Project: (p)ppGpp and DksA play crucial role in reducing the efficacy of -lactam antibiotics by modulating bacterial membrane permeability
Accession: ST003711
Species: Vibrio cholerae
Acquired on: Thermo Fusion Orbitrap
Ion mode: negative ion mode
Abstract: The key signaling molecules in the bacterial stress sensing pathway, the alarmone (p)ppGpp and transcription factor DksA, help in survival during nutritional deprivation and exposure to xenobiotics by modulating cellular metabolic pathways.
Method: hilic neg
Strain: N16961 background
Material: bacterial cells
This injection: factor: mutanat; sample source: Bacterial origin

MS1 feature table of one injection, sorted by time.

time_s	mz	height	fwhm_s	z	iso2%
253	135.921	4.7e4	82	-	-
253	151.061	1.5e4	39	-	-
253	262.759	1.2e4	76	-	-
253	363.120	1.2e4	27	-	-
253	199.969	9.5e3	14	-	-
253	240.798	5.8e3	32	-	-
253	92.025	5.7e3	53	-	-
253	340.729	5.4e3	35	-	-
253	207.139	5.4e3	51	-	-
253	274.867	4.9e3	30	-	-
253	119.025	4.5e3	14	-	-
255	538.521	9.5e3	64	-	-
255	540.774	7.6e3	30	-	-
255	990.106	6.3e3	57	-	-
255	628.428	6.2e3	53	-	-
255	984.114	5.7e3	39	-	-
255	764.314	5.4e3	41	-	-
255	163.076	5.0e3	16	-	-
255	344.931	4.7e3	16	-	-
257	482.559	2.4e4	78	-	-
257	336.692	2.2e4	89	-	-
257	242.078	1.6e4	37	-	-
257	99.926	1.2e4	144	-	-
257	294.179	9.4e3	195	-	-
257	292.838	8.5e3	66	-	-
257	702.360	6.2e3	53	-	-
257	676.404	5.5e3	48	-	-
257	331.150	5.4e3	16	-	-
257	364.773	5.1e3	14	-	-
257	522.547	4.8e3	19	-	-
257	215.010	4.7e3	19	-	-
258	406.630	2.6e4	80	-	-
258	466.585	1.7e4	59	-	-
258	130.957	1.1e4	87	-	-
258	704.358	1.1e4	34	-	-
258	278.055	9.8e3	34	-	-
258	266.796	9.2e3	74	-	-
258	672.410	8.7e3	62	-	-
258	708.352	8.1e3	44	-	-
258	972.134	8.0e3	20	-	-
258	544.513	7.9e3	39	-	-
258	988.109	7.2e3	74	-	-
258	314.731	6.9e3	55	-	-
258	286.854	6.5e3	46	-	-
258	618.701	5.8e3	21	-	-
258	343.000	5.6e3	73	-	-
258	710.349	5.5e3	48	-	-
260	255.822	4.7e4	83	-	-
260	556.492	1.7e4	43	-	-
260	240.793	1.6e4	83	-	-
260	558.489	1.2e4	44	-	-
260	542.515	1.2e4	44	-	-
260	688.384	1.2e4	44	-	-
260	616.448	1.1e4	44	-	-
260	283.786	1.0e4	69	-	-
260	706.354	1.0e4	66	-	-
260	524.544	6.0e3	37	-	-
260	72.009	5.8e3	39	-	-
260	780.287	5.2e3	18	-	-
260	263.890	5.0e3	37	-	-
260	157.052	4.9e3	14	-	-
262	229.119	4.9e4	9	-	-
262	540.518	1.4e4	48	-	-
262	140.986	9.1e3	92	-	-
262	178.952	9.0e3	30	-	-
262	162.978	7.8e3	25	-	-
262	509.579	7.4e3	57	-	-
262	986.111	7.2e3	71	-	-
262	135.050	7.0e3	128	-	-
262	158.127	6.6e3	53	-	-
262	694.375	6.2e3	18	-	-
262	326.110	5.9e3	27	-	-
262	412.622	5.6e3	62	-	-
262	670.414	5.5e3	27	-	-
262	222.030	5.4e3	32	-	-
262	106.022	5.3e3	23	-	-
262	350.757	4.6e3	11	-	-
262	974.133	4.5e3	12	-	-
264	238.004	1.5e4	41	-	-
264	112.897	1.4e4	83	-	-
264	117.929	1.3e4	73	-	-
264	630.425	8.8e3	53	-	-
264	300.086	8.7e3	35	-	-
264	338.689	6.3e3	82	-	-
264	600.475	5.9e3	25	-	-
264	600.730	5.6e3	28	-	-
264	246.073	5.4e3	18	-	-
264	173.004	5.2e3	46	-	-
264	211.134	4.7e3	57	-	-
265	293.176	4.9e4	183	-	-
265	139.023	3.2e4	206	-	-
265	480.562	1.9e4	80	-	-
265	259.816	1.8e4	53	-	-
265	554.495	1.0e4	46	-	-
265	614.451	9.7e3	48	-	-
265	282.809	6.9e3	43	-	-
265	634.419	6.1e3	60	-	-
265	366.770	5.6e3	57	-	-
265	618.445	5.4e3	46	-	-
265	312.734	4.7e3	41	-	-
267	165.023	1.7e4	35	-	-
267	173.082	1.4e4	14	-	-
267	132.030	1.4e4	12	-	-
267	118.918	1.3e4	89	-	-
267	144.045	1.1e4	165	-	-
267	229.083	9.9e3	9	-	-
267	164.839	8.0e3	7	-	-
267	298.752	5.8e3	62	-	-
267	183.103	5.8e3	51	-	-
267	526.542	5.4e3	34	-	-
267	92.025	5.3e3	52	-	-
267	226.937	4.8e3	16	-	-
267	171.066	4.6e3	19	-	-
267	766.311	4.5e3	21	-	-
267	491.607	4.5e3	28	-	-
269	201.968	2.6e4	9	-	-
269	230.067	2.0e4	21	-	-
269	185.994	1.3e4	11	-	-
269	158.939	7.1e3	99	-	-
269	200.174	6.6e3	30	-	-
269	468.248	6.3e3	57	-	-
269	285.271	5.4e3	19	-	-
269	414.850	5.3e3	27	-	-
269	155.010	5.1e3	32	-	-
271	248.973	9.9e3	137	-	-
271	390.295	7.3e3	181	-	-
271	349.125	6.9e3	7	-	-
271	627.281	5.7e3	7	-	-
271	717.472	5.6e3	14	-	-
271	147.030	5.2e3	27	-	-
271	170.024	4.9e3	48	-	-
273	259.060	1.7e4	44	-	-
273	345.080	1.7e4	12	-	-
273	114.934	5.9e3	43	-	-
274	135.030	2.1e4	32	-	-
274	366.046	2.0e4	35	-	-
274	467.924	2.0e4	34	-	-
274	358.014	1.4e4	18	-	-
274	503.882	1.1e4	18	-	-
274	391.021	8.5e3	174	-	-
274	217.119	7.3e3	32	-	-
274	240.002	6.7e3	27	-	-
274	414.088	5.7e3	11	-	-
274	206.163	5.1e3	18	-	-
274	376.679	4.9e3	35	-	-
274	972.135	4.7e3	12	-	-
276	204.020	2.2e4	46	-	-
276	147.045	1.8e4	35	-	-
276	603.150	1.5e4	12	-	-
276	505.880	1.3e4	16	-	-
276	248.033	1.3e4	30	-	-
276	614.273	1.2e4	16	2	-
276	649.714	8.4e3	11	-	-
276	198.075	7.0e3	35	-	-
276	178.037	6.5e3	37	-	-
276	579.812	6.2e3	12	-	-
276	689.722	6.2e3	14	-	-
276	615.789	5.7e3	25	-	-
276	321.062	5.7e3	27	-	-
276	539.859	5.4e3	11	-	-
276	85.004	4.5e3	21	-	-
278	283.078	5.7e4	44	1	-
278	220.083	2.5e4	35	-	-
278	280.104	1.3e4	53	-	-
278	262.049	1.2e4	39	-	-
278	412.091	9.1e3	12	-	-
278	208.935	8.1e3	16	-	-
278	212.090	6.3e3	43	-	-
278	439.979	6.1e3	27	-	-
280	283.069	5.2e4	9	1	-
280	228.064	2.2e4	43	-	-
280	345.186	1.2e4	23	-	-
280	188.046	7.5e3	50	-	-
281	206.017	7.8e3	44	-	-
283	338.110	4.7e4	14	1	-
283	360.799	1.4e4	28	-	-
283	436.729	1.4e4	32	-	-
283	362.796	1.2e4	30	-	-
283	454.700	1.2e4	48	-	-
283	528.633	1.1e4	48	-	-
283	380.768	9.5e3	43	-	-
283	434.732	9.2e3	50	-	-
283	602.566	7.2e3	46	-	-
283	342.812	7.2e3	39	-	-
283	214.996	6.6e3	12	-	-
283	536.751	5.0e3	7	-	-
283	530.630	5.0e3	14	-	-
285	174.978	5.8e4	14	-	-
285	228.908	5.2e4	28	-	-
285	302.841	3.7e4	28	-	-
285	192.949	3.2e4	16	-	-
285	304.838	3.1e4	30	-	-
285	238.937	2.7e4	14	-	-
285	378.770	2.3e4	30	-	-
285	346.935	1.9e4	11	-	-
285	176.975	1.9e4	16	-	-
285	117.003	1.8e4	11	-	-
285	340.814	1.8e4	18	-	-
285	338.817	1.8e4	18	-	-
285	214.049	1.8e4	46	-	-
285	376.773	1.7e4	32	-	-
285	212.934	1.7e4	27	-	-
285	310.958	1.6e4	9	-	-
285	117.034	1.6e4	12	-	-
285	348.914	1.5e4	9	-	-
285	474.044	1.5e4	20	-	-
285	460.820	1.3e4	9	-	-
285	252.952	1.3e4	14	-	-
285	348.932	1.2e4	9	-	-
285	526.636	1.1e4	36	-	-
285	312.869	1.1e4	14	-	-
285	154.975	9.5e3	16	-	-
285	266.882	9.1e3	30	-	-
285	549.974	8.5e3	18	-	-
285	442.849	7.8e3	7	-	-
285	243.881	7.4e3	23	-	-
285	322.843	7.3e3	21	-	-
285	200.981	7.2e3	19	-	-
285	117.006	7.0e3	9	-	-
285	498.776	6.1e3	9	-	-
285	524.638	6.1e3	41	-	-
285	412.750	5.1e3	14	-	-
287	277.861	3.6e4	28	-	-
287	279.858	3.4e4	27	-	-
287	217.971	2.3e4	14	-	-
287	452.703	2.1e4	36	-	-
287	160.061	1.9e4	11	-	-
287	230.905	1.8e4	18	-	-
287	378.984	1.7e4	11	-	-
287	286.867	1.6e4	36	-	-
287	298.931	1.6e4	23	-	-
287	384.891	1.5e4	9	-	-
287	341.028	1.4e4	12	-	-
287	288.864	1.2e4	30	-	-
287	216.945	1.2e4	14	-	-
287	458.823	1.2e4	12	-	-
287	241.884	1.1e4	18	-	-
287	306.835	1.1e4	16	-	-
287	332.940	1.0e4	7	-	-
287	260.975	9.4e3	21	-	-
287	534.753	9.0e3	9	-	-
287	438.067	8.8e3	27	-	-
287	222.963	8.1e3	25	-	-
287	476.041	6.7e3	14	-	-
287	199.022	6.2e3	11	-	-
287	444.846	6.1e3	7	-	-
287	386.888	5.9e3	7	-	-
287	199.942	5.6e3	20	-	-
287	143.035	5.4e3	23	-	-
287	718.475	4.9e3	16	-	-
289	223.002	5.5e4	21	-	-
289	296.934	3.8e4	23	-	-
289	400.111	2.2e4	25	-	-
289	201.997	1.9e4	30	-	-
289	264.885	1.6e4	27	-	-
289	450.706	1.3e4	34	-	-
289	284.971	1.2e4	21	-	-
289	281.855	1.2e4	27	-	-
289	235.919	1.1e4	28	-	-
289	446.797	9.3e3	23	-	-
289	547.976	8.6e3	23	-	-
289	414.747	8.2e3	36	-	-
289	452.917	8.2e3	11	-	-
289	520.729	7.8e3	21	-	-
289	221.022	7.2e3	16	-	-
289	214.931	6.2e3	14	-	-
289	504.755	6.0e3	23	-	-
289	225.000	5.6e3	12	-	-
289	447.010	5.1e3	11	-	-
289	131.084	5.0e3	12	-	-
289	398.773	4.7e3	20	-	-
290	258.978	2.0e4	23	-	-
290	372.864	1.4e4	25	-	-
290	280.960	1.2e4	23	-	-
290	444.799	9.2e3	25	-	-
290	456.698	5.2e3	21	-	-
290	133.050	5.1e3	14	-	-
292	370.867	2.1e4	25	-	-
292	506.093	5.8e3	11	-	-
292	594.662	5.3e3	18	-	-
292	282.958	4.7e3	16	-	-
294	380.062	2.4e4	32	-	-
294	207.028	1.3e4	27	-	-
294	469.921	9.6e3	16	-	-
294	541.856	9.4e3	14	-	-
294	290.841	6.6e3	51	-	-
294	518.732	6.3e3	16	-	-
294	430.823	6.1e3	25	-	-
294	691.719	6.0e3	14	-	-
294	580.026	4.7e3	16	-	-
296	320.058	5.4e4	35	-	-
296	601.153	4.9e4	30	1	-
296	145.050	2.4e4	25	-	-
296	319.065	1.9e4	35	-	-
296	465.926	1.7e4	35	-	-
296	204.034	1.5e4	25	-	-
296	429.950	1.1e4	12	-	-
296	431.947	9.0e3	32	-	-
296	354.893	8.8e3	20	-	-
296	340.043	8.2e3	12	-	-
296	579.812	6.0e3	11	-	-
296	213.150	5.3e3	20	-	-
296	449.952	5.1e3	27	-	-
296	413.976	4.9e3	11	-	-
296	293.003	4.8e3	14	-	-
296	543.854	4.7e3	11	-	-
297	356.017	3.7e4	34	1	-
297	187.072	3.1e4	7	-	-
297	391.994	2.5e4	34	1	70
297	438.726	7.9e3	50	-	-
297	167.877	6.7e3	117	-	-
297	539.859	5.6e3	11	-	-
297	241.990	4.7e3	14	-	-
297	387.276	4.6e3	21	-	-
299	356.890	5.6e3	20	-	-
299	374.862	5.0e3	18	-	-
301	158.127	5.4e3	21	-	-
301	85.004	4.9e3	7	-	-
301	210.932	4.9e3	18	-	-
301	292.838	4.8e3	14	-	-
301	241.181	4.6e3	18	-	-
303	510.661	1.1e4	36	-	-
303	208.935	9.0e3	21	-	-
303	173.057	8.6e3	7	-	-
303	364.794	6.7e3	34	-	-
303	530.631	6.3e3	23	-	-
304	310.994	9.6e3	75	-	-
304	584.594	8.0e3	11	-	-
304	600.568	6.4e3	36	-	-
304	586.592	6.4e3	50	-	-
304	660.524	6.3e3	21	-	-
304	604.564	5.8e3	14	-	-
306	512.659	9.6e3	53	-	-
306	121.944	9.5e3	36	-	-
306	191.056	5.6e3	37	-	-
306	170.024	5.2e3	30	-	-
308	150.042	2.2e4	20	-	-
308	299.011	1.7e4	14	-	-
308	688.384	1.1e4	27	-	-
308	154.869	1.0e4	43	-	-
308	706.355	9.5e3	25	-	-
308	372.944	8.6e3	11	-	-
308	159.066	6.7e3	16	-	-
310	131.035	3.5e4	16	-	-
310	167.997	9.6e3	14	-	-
310	179.842	8.6e3	27	-	-
310	263.890	7.1e3	37	-	-
310	185.082	7.0e3	129	-	-
310	219.846	6.3e3	34	-	-
312	172.962	4.9e4	11	-	-
312	275.845	3.3e4	14	-	-
312	277.842	3.3e4	11	-	-
312	190.933	2.7e4	13	-	-
312	268.971	2.5e4	7	-	-
312	212.981	2.5e4	12	-	-
312	262.869	1.9e4	9	-	-
312	264.866	1.8e4	11	-	-
312	150.980	1.8e4	16	-	-
312	270.986	1.7e4	11	-	-
312	198.965	1.7e4	11	-	-
312	255.012	1.4e4	13	-	-
312	174.959	1.3e4	9	-	-
312	376.755	1.1e4	9	-	-
312	226.892	1.0e4	9	-	-
312	300.825	9.8e3	9	-	-
312	302.822	8.3e3	9	-	-
312	338.799	6.9e3	9	-	-
312	215.955	5.9e3	9	-	-
312	215.010	5.5e3	27	-	-
312	312.734	4.9e3	13	-	-
313	279.839	1.1e4	9	-	-
313	221.976	8.8e3	20	-	-
313	197.007	8.5e3	7	-	-
313	177.845	8.2e3	21	-	-
313	178.943	6.1e3	59	-	-
313	110.025	5.2e3	9	-	-
313	169.877	4.8e3	50	-	-
313	310.854	4.6e3	9	-	-
313	336.802	4.5e3	7	-	-
315	217.119	2.0e4	16	-	-
315	227.140	1.8e4	9	-	-
315	135.031	1.7e4	20	-	-
315	173.057	8.1e3	11	-	-
315	188.972	7.9e3	80	-	-
315	261.893	7.7e3	41	-	-
315	219.855	7.3e3	30	-	-
315	524.544	7.0e3	16	-	-
315	600.475	6.5e3	11	-	-
315	189.088	6.1e3	21	-	-
315	462.592	5.6e3	27	-	-
315	155.010	4.7e3	23	-	-
317	181.072	3.0e4	11	-	-
317	258.146	9.8e3	7	-	-
317	155.046	5.1e3	16	-	-
319	293.179	5.8e4	11	-	-
319	265.148	3.6e4	12	-	-
319	693.472	2.3e4	12	-	-
319	417.323	1.6e4	32	-	-
319	167.837	1.1e4	9	-	-
319	614.451	9.4e3	29	-	-
